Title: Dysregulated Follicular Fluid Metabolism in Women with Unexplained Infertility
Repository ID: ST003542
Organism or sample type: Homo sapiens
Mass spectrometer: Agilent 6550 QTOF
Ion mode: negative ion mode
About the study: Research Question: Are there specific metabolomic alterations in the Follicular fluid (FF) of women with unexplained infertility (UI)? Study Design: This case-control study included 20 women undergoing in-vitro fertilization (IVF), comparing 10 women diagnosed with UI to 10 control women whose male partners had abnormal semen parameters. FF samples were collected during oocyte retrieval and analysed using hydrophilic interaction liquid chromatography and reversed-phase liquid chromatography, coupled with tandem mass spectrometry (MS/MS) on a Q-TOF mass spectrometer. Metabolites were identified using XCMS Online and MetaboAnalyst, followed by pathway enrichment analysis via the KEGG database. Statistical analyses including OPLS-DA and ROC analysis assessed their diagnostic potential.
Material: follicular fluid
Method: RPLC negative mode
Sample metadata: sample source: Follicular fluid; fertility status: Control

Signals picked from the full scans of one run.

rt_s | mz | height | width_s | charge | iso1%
11 | 290.7032 | 4.5e2 | 11 | - | -
13 | 232.9271 | 3.6e2 | 6 | - | -
14 | 210.9447 | 5.0e2 | 12 | - | -
14 | 218.9243 | 4.3e2 | 11 | - | -
15 | 209.8287 | 3.2e2 | 8 | - | -
15 | 152.8807 | 3.1e2 | 8 | - | -
15 | 256.7618 | 3.1e2 | 5 | - | -
17 | 136.8866 | 4.4e2 | 12 | - | -
21 | 232.8749 | 4.1e2 | 20 | - | -
22 | 230.9828 | 3.3e2 | 12 | - | -
23 | 182.9504 | 6.1e2 | 12 | - | -
24 | 266.7949 | 4.3e2 | 14 | - | -
25 | 142.8710 | 3.6e2 | 26 | - | -
25 | 230.8362 | 2.8e2 | 10 | - | -
26 | 186.8682 | 1.4e3 | 9 | - | -
26 | 142.9463 | 4.9e2 | 12 | - | -
26 | 268.7939 | 3.3e2 | 6 | - | -
26 | 228.9556 | 2.8e2 | 7 | - | -
27 | 177.8410 | 5.2e2 | 9 | - | -
27 | 224.8419 | 4.2e2 | 15 | - | -
27 | 250.8983 | 3.8e2 | 7 | - | -
27 | 315.8282 | 3.6e2 | 7 | - | -
27 | 279.8511 | 3.2e2 | 12 | - | -
27 | 265.8457 | 3.2e2 | 7 | - | -
28 | 223.8363 | 6.5e2 | 32 | - | -
28 | 159.8491 | 6.5e2 | 7 | - | -
28 | 178.9733 | 5.9e2 | 28 | - | -
28 | 152.8803 | 4.0e2 | 6 | - | -
29 | 170.9417 | 6.0e2 | 31 | - | -
29 | 138.9137 | 4.8e2 | 12 | - | -
29 | 264.7769 | 4.2e2 | 12 | - | -
29 | 183.9080 | 3.1e2 | 7 | - | -
31 | 128.8879 | 1.3e3 | 28 | - | -
31 | 418.5982 | 4.0e2 | 33 | - | -
31 | 132.9179 | 3.6e2 | 9 | - | -
32 | 154.9562 | 7.4e2 | 16 | - | -
33 | 116.9924 | 3.4e2 | 14 | - | -
34 | 182.8781 | 3.2e2 | 11 | - | -
35 | 166.9203 | 6.0e2 | 18 | - | -
35 | 127.8674 | 5.6e2 | 30 | - | -
36 | 218.9248 | 4.9e2 | 5 | - | -
36 | 200.9139 | 4.6e2 | 23 | - | -
37 | 270.7934 | 2.3e2 | 12 | - | -
38 | 124.8874 | 6.3e2 | 30 | - | -
38 | 230.9497 | 4.5e2 | 13 | - | -
39 | 159.8557 | 7.4e2 | 13 | - | -
39 | 242.9829 | 5.3e2 | 23 | - | -
39 | 240.9055 | 3.7e2 | 11 | - | -
40 | 315.8277 | 4.1e2 | 14 | - | -
40 | 268.9060 | 4.0e2 | 5 | - | -
40 | 317.8241 | 3.8e2 | 7 | - | -
40 | 110.9059 | 3.8e2 | 13 | - | -
40 | 306.9322 | 3.3e2 | 10 | - | -
41 | 184.9463 | 6.5e2 | 34 | - | -
41 | 272.7332 | 4.0e2 | 20 | - | -
41 | 265.8462 | 3.4e2 | 9 | - | -
43 | 409.6481 | 1.5e3 | 35 | - | -
43 | 222.8444 | 1.3e3 | 28 | - | -
43 | 136.9066 | 4.9e2 | 19 | - | -
43 | 152.9758 | 4.3e2 | 13 | - | -
44 | 230.9803 | 4.4e2 | 20 | - | -
44 | 416.5966 | 3.1e2 | 9 | - | -
45 | 218.9270 | 4.7e2 | 9 | - | -
45 | 268.7952 | 4.5e2 | 9 | - | -
45 | 232.9290 | 4.2e2 | 33 | - | -
46 | 182.9491 | 5.9e2 | 6 | - | -
46 | 204.9847 | 4.5e2 | 7 | - | -
46 | 132.8665 | 4.3e2 | 18 | - | -
47 | 186.8672 | 1.1e3 | 17 | - | -
47 | 180.9845 | 4.9e2 | 32 | - | -
47 | 246.9220 | 3.5e2 | 23 | - | -
48 | 415.6386 | 1.8e3 | 35 | - | -
48 | 136.8888 | 6.5e2 | 17 | - | -
48 | 162.0155 | 4.1e2 | 31 | - | -
49 | 413.6409 | 2.7e3 | 34 | - | -
49 | 417.6362 | 7.9e2 | 28 | - | -
49 | 150.8571 | 5.5e2 | 11 | - | -
49 | 186.8335 | 4.3e2 | 6 | - | -
49 | 229.8677 | 3.0e2 | 11 | - | -
50 | 205.8345 | 1.3e3 | 36 | - | -
50 | 158.9167 | 4.6e2 | 9 | - | -
51 | 270.9053 | 6.2e2 | 41 | - | -
51 | 179.8375 | 4.8e2 | 42 | - | -
51 | 210.8961 | 4.2e2 | 7 | - | -
51 | 268.9086 | 3.7e2 | 10 | - | -
51 | 296.9032 | 3.6e2 | 9 | - | -
52 | 192.9277 | 6.5e2 | 6 | - | -
52 | 187.8687 | 3.9e2 | 33 | - | -
52 | 266.7977 | 3.5e2 | 12 | - | -
52 | 254.9803 | 2.9e2 | 10 | - | -
54 | 154.9444 | 7.9e2 | 17 | - | -
54 | 115.9170 | 6.9e2 | 28 | - | -
54 | 202.7978 | 4.9e2 | 38 | - | -
54 | 155.8620 | 4.5e2 | 20 | - | -
55 | 411.6441 | 2.5e3 | 38 | - | -
56 | 117.9246 | 8.9e2 | 32 | - | -
59 | 141.8871 | 1.9e3 | 9 | - | -
66 | 520.6844 | 4.1e3 | 12 | - | -
66 | 522.6793 | 4.0e3 | 12 | - | -
66 | 402.7705 | 4.0e3 | 15 | - | -
